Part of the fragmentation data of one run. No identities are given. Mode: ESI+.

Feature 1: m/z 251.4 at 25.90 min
large, over 25%:
228.8, 231.1, 232.1, 233.0, 234.9
small, up to 25%:
203.2, 206.3, 209.1, 213.2, 214.0, 215.0, 216.1, 217.4, 219.9, 234.1

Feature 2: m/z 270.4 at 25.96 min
large, over 25%:
237.0, 251.2
small, up to 25%:
200.2, 206.5, 208.9, 209.8, 212.2, 212.9, 233.2, 234.2, 235.1, 238.0, 240.1, 242.0, 252.0, 258.3, 267.7

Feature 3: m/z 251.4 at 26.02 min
large, over 25%:
215.1, 231.1, 233.0
small, up to 25%:
203.2, 213.0, 217.0, 219.0, 224.1, 232.1, 235.2, 251.1

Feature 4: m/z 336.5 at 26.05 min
large, over 25%:
301.3, 319.3
small, up to 25%:
203.0, 211.3, 221.0, 224.2, 226.1, 227.2, 235.2, 239.3, 245.1, 250.1, 254.2, 260.2, 263.1, 275.6, 294.1, 302.2, 318.3, 320.2

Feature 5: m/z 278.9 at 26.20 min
large, over 25%:
201.0, 219.0
small, up to 25%:
203.0, 205.0, 209.0, 215.1, 219.9, 221.1, 223.0, 235.2, 243.2, 250.8, 258.3, 259.0, 260.2, 261.2

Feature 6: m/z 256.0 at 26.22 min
large, over 25%:
219.2, 237.2, 238.3
small, up to 25%:
201.0, 202.9, 207.1, 209.0, 210.2, 213.1, 217.2, 220.1, 222.9, 226.0, 227.3, 235.1, 235.9

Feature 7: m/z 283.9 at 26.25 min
large, over 25%:
247.2, 265.2
small, up to 25%:
200.3, 201.0, 202.0, 205.8, 211.0, 223.1, 225.1, 226.0, 228.1, 236.0, 238.1, 238.9, 240.3, 242.3, 245.1, 246.4, 248.9, 253.1, 254.2, 263.3, 264.1, 266.3, 267.2

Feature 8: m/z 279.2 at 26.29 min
large, over 25%:
201.0, 219.0
small, up to 25%:
204.1, 217.2, 219.9, 221.0, 235.1, 236.4, 243.2, 259.3, 260.2

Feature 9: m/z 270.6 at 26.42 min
large, over 25%:
213.0, 217.2, 237.0, 251.1
small, up to 25%:
200.1, 207.0, 208.9, 209.9, 211.1, 211.9, 214.2, 223.0, 227.1, 228.2, 231.1, 231.7, 233.1, 237.9, 239.1, 240.1, 249.0, 250.1, 251.3, 252.0, 253.1, 254.2, 255.2, 259.0

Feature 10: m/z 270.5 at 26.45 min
large, over 25%:
200.1, 205.1, 227.2, 233.2, 237.0, 251.2
small, up to 25%:
200.9, 208.9, 210.0, 210.6, 211.1, 212.0, 213.1, 214.2, 217.3, 220.2, 228.3, 231.0, 235.1, 236.1, 244.1, 249.0, 250.1, 253.1, 257.1

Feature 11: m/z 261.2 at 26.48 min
large, over 25%:
205.1, 218.0, 241.1, 241.8, 243.1, 244.1
small, up to 25%:
200.0, 201.0, 202.2, 203.1, 206.2, 214.0, 214.4, 215.1, 217.0, 220.0, 229.9, 231.4, 242.2, 259.2

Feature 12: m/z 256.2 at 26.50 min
large, over 25%:
237.1
small, up to 25%:
208.0, 213.2, 219.1, 221.0, 222.9, 225.3, 227.1, 236.1, 238.1, 245.1, 252.6

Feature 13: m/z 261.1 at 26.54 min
large, over 25%:
202.8, 205.2, 227.0, 231.0, 232.8, 241.3, 243.1, 244.1
small, up to 25%:
201.0, 202.0, 213.1, 215.0, 216.8, 223.0, 224.9, 230.0, 242.3

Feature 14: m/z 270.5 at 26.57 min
large, over 25%:
237.0, 251.1
small, up to 25%:
200.1, 202.1, 209.0, 211.9, 213.1, 217.1, 220.2, 221.2, 231.1, 233.0, 235.2, 238.1, 239.0, 240.5, 241.3, 253.2, 254.3, 268.9

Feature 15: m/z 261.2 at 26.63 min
large, over 25%:
203.1, 219.1, 240.1, 241.1, 242.0, 243.2
small, up to 25%:
200.2, 201.1, 215.3, 217.0, 218.0, 230.6, 244.1, 249.1

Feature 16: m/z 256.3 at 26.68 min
large, over 25%:
219.2, 237.2
small, up to 25%:
200.4, 201.1, 212.9, 214.1, 221.0, 227.2, 229.3, 236.2, 238.1, 239.1, 243.5

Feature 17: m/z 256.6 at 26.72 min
large, over 25%:
219.2, 237.2
small, up to 25%:
200.0, 201.2, 208.9, 210.0, 211.1, 213.2, 214.3, 215.1, 216.3, 218.0, 220.3, 227.0, 227.9, 233.9, 238.3, 239.0, 240.0, 241.1

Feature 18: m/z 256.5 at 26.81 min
large, over 25%:
214.1, 219.0, 237.1
small, up to 25%:
201.0, 208.1, 212.0, 213.0, 215.1, 218.4, 220.1, 221.2, 225.0, 227.0, 229.0, 236.1, 237.5, 238.2, 239.1, 241.1, 241.8, 256.3

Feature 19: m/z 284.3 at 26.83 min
large, over 25%:
247.1, 265.2
small, up to 25%:
200.2, 200.8, 202.0, 207.0, 212.9, 223.0, 226.1, 229.1, 232.1, 235.2, 240.2, 246.4, 248.2, 249.1, 250.9, 264.1, 266.2, 267.0

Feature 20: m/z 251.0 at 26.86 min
large, over 25%:
231.0, 233.1
small, up to 25%:
203.2, 205.0, 206.9, 207.3, 209.1, 213.0, 213.4, 215.8, 221.3, 229.0, 231.4, 232.1, 233.9, 234.4, 238.0

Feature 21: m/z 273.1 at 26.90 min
large, over 25%:
214.3, 216.2, 222.1, 225.0, 228.1, 228.8, 240.3, 254.2, 255.2
small, up to 25%:
201.1, 203.1, 203.8, 211.1, 211.8, 212.8, 216.9, 217.9, 226.2, 227.1, 229.3, 230.1, 231.9, 243.2, 244.0, 247.5, 253.1, 256.2, 271.1

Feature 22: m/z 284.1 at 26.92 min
large, over 25%:
210.5, 228.2, 239.1, 264.4, 265.2
small, up to 25%:
200.8, 209.0, 211.2, 214.2, 219.2, 223.0, 224.2, 225.0, 227.0, 240.1, 241.0, 246.3, 247.0, 247.5, 252.0, 255.2, 266.1, 267.3

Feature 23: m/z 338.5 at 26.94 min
large, over 25%:
303.2, 321.3
small, up to 25%:
206.1, 207.2, 212.3, 226.1, 234.2, 237.1, 240.3, 248.3, 249.2, 254.3, 255.3, 267.4, 280.2, 295.1, 296.2, 301.2, 302.3, 304.4, 318.3, 319.2, 320.1

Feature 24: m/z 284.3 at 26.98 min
large, over 25%:
247.3, 265.2, 265.9
small, up to 25%:
200.9, 203.1, 205.1, 212.2, 213.2, 214.8, 225.0, 226.0, 227.1, 227.4, 228.1, 240.1, 241.1, 249.4, 255.0, 264.5, 266.2

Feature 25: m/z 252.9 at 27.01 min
large, over 25%:
223.4, 233.1, 235.0, 236.1
small, up to 25%:
205.2, 208.2, 209.0, 210.9, 212.2, 215.0, 217.3, 221.0, 222.1, 222.8, 223.9, 224.3, 225.3, 225.9, 234.2

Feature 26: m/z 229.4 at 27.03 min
large, over 25%:
209.1, 210.1, 211.1
small, up to 25%:
200.2, 200.8, 202.1, 208.0, 212.1, 212.9, 213.7, 215.0, 215.9, 226.9

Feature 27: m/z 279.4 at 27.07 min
large, over 25%:
219.0
small, up to 25%:
201.0, 219.9, 221.1, 259.1, 260.3, 261.2, 262.1

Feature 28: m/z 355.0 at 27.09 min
large, over 25%:
226.0, 300.2, 314.2, 315.4, 321.3, 330.5, 331.4, 332.0, 334.4, 336.2, 337.4
small, up to 25%:
267.1, 275.0, 286.3, 286.8, 308.0, 309.2, 313.1, 318.4, 327.2, 328.2, 333.0, 337.6, 348.0, 351.5

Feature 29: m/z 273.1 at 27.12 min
large, over 25%:
212.1, 213.0, 214.0, 215.0, 217.1, 235.1, 253.0, 254.0, 256.1
small, up to 25%:
200.0, 202.5, 204.3, 215.3, 217.7, 218.8, 231.2, 241.2, 245.2, 258.9

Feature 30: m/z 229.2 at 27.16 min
large, over 25%:
209.0, 210.0, 211.1
small, up to 25%:
203.2, 212.4, 229.1

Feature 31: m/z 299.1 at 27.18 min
large, over 25%:
227.1, 241.0, 262.2, 281.2, 284.9
small, up to 25%:
200.2, 203.2, 204.6, 209.0, 220.1, 234.1, 237.2, 239.0, 240.1, 251.0, 253.1, 253.9, 256.0, 261.1, 263.5, 268.2, 269.0, 270.3, 278.3, 279.1, 280.2, 282.1, 283.5

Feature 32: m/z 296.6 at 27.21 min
large, over 25%:
261.3, 277.2, 279.2
small, up to 25%:
203.1, 205.2, 207.0, 209.1, 213.0, 214.0, 216.9, 219.9, 221.0, 225.1, 227.2, 230.9, 232.3, 233.8, 240.2, 241.1, 248.2, 262.3, 263.1, 265.2, 276.1, 278.2, 280.2

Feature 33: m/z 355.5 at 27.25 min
large, over 25%:
329.2, 331.2
small, up to 25%:
217.2, 225.0, 261.2, 293.1, 294.2, 301.3, 313.1, 313.7, 319.1, 326.9, 331.7, 332.1, 332.8, 334.1, 335.2, 336.4, 338.3

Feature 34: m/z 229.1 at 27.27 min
large, over 25%:
201.1, 209.1, 210.1, 211.1, 212.2
small, up to 25%:
210.3, 214.8, 228.8

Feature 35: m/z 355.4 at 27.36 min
large, over 25%:
268.9, 287.0, 331.1, 336.4
small, up to 25%:
242.2, 251.1, 256.7, 270.0, 270.9, 285.0, 288.4, 294.9, 295.3, 313.0, 313.6, 319.6, 325.5, 328.1, 330.1, 331.6, 332.3, 332.9, 333.2, 335.2, 337.2, 338.3, 341.0

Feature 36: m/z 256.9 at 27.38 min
large, over 25%:
201.2, 219.2, 220.2, 227.1, 228.0, 237.1, 257.2
small, up to 25%:
200.1, 200.6, 210.0, 211.1, 212.1, 215.1, 221.1, 236.2, 238.1, 239.0, 240.5

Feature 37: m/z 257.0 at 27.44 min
large, over 25%:
201.1
small, up to 25%:
210.0, 212.6, 214.8, 217.1, 219.2, 222.1, 223.2, 227.1, 229.2, 237.0, 238.2, 239.1, 240.0, 255.4, 257.2

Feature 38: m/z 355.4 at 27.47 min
large, over 25%:
215.1, 326.1, 330.2, 331.0, 337.2
small, up to 25%:
216.9, 221.0, 222.1, 227.0, 247.0, 260.5, 291.1, 299.1, 309.1, 313.2, 313.9, 316.5, 317.4, 318.3, 329.3, 329.6, 331.2, 332.0, 332.3, 337.8

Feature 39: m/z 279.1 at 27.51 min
large, over 25%:
201.0, 219.1
small, up to 25%:
201.6, 205.2, 220.1, 221.1, 231.5, 235.2, 250.3, 258.3, 259.1, 260.2, 261.1, 263.3

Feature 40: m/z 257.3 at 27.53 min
large, over 25%:
201.1, 219.2, 237.1
small, up to 25%:
202.0, 211.1, 211.4, 213.0, 214.1, 215.9, 218.1, 220.1, 223.1, 224.1, 226.0, 227.1, 229.2, 237.4, 238.0, 239.1, 240.1, 241.0, 243.2, 257.1

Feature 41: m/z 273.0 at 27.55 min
large, over 25%:
204.2, 227.1, 255.1
small, up to 25%:
201.9, 207.0, 211.1, 212.2, 213.0, 216.9, 218.0, 228.1, 229.1, 230.0, 231.1, 239.0, 240.0, 242.0, 253.0, 254.2, 255.5, 256.4, 257.1, 258.2, 271.1

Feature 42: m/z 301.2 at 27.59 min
large, over 25%:
204.1, 240.1
small, up to 25%:
202.1, 203.2, 210.8, 211.1, 215.0, 219.0, 226.1, 227.1, 231.0, 232.0, 237.3, 241.2, 241.8, 245.1, 253.0, 254.1, 268.3, 269.2, 271.2, 281.2, 282.4, 283.2, 284.1, 285.3

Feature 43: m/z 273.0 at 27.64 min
large, over 25%:
203.3, 212.1, 235.1, 240.4, 241.4, 242.9, 253.1, 254.1, 255.1, 256.3
small, up to 25%:
209.1, 212.8, 215.1, 215.9, 217.9, 225.0, 232.1, 270.5, 273.0

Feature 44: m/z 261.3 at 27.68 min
large, over 25%:
200.1, 200.9, 202.9, 205.2, 215.1, 228.0, 231.2, 234.1, 241.0, 243.1, 244.8
small, up to 25%:
219.0, 227.2, 258.7

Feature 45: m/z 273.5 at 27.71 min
large, over 25%:
212.1, 242.1, 254.0, 255.1, 256.0
small, up to 25%:
203.2, 204.2, 207.0, 215.2, 217.0, 225.1, 226.1, 228.8, 230.1, 231.0, 233.2, 235.0, 236.9, 239.1, 240.0, 243.2, 244.9, 253.1, 257.2, 270.8

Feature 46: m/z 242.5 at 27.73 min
large, over 25%:
205.0, 223.1
small, up to 25%:
214.2, 215.2, 224.1, 224.9, 227.9

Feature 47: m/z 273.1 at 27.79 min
large, over 25%:
257.2
small, up to 25%:
209.1, 211.9, 215.2, 218.2, 225.2, 227.2, 232.2, 235.3, 239.2, 240.2, 243.1, 246.0, 253.2, 254.2, 255.1, 258.1, 259.0, 272.9

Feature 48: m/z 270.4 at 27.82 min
large, over 25%:
237.1, 257.2
small, up to 25%:
209.2, 212.1, 213.0, 225.0, 226.0, 232.1, 233.1, 239.2, 240.0, 249.2, 251.1, 253.2, 258.2

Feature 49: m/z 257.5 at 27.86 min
large, over 25%:
201.1, 215.2, 219.2, 257.2
small, up to 25%:
205.2, 205.9, 207.4, 209.2, 210.3, 212.1, 216.0, 220.1, 228.0, 237.1, 239.1, 240.4

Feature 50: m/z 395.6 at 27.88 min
large, over 25%:
350.4, 378.4
small, up to 25%:
252.2, 262.9, 264.2, 275.2, 278.5, 280.1, 282.3, 308.1, 331.0, 333.1, 336.4, 351.3, 354.7, 358.4, 372.3, 374.6, 377.1

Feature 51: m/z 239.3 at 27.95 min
large, over 25%:
219.1, 220.2, 221.0
small, up to 25%:
203.2, 222.3

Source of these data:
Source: Glutamicibacter arilaitensis
Instrument: impact
Strain: JB182
Medium: 10% liquid cheese curd medium
Treatment: untreated (no desferrioxamine)
Setting: large scale culture
Study: fractionated extractions JB182 qTOF Fractions D E F
Repository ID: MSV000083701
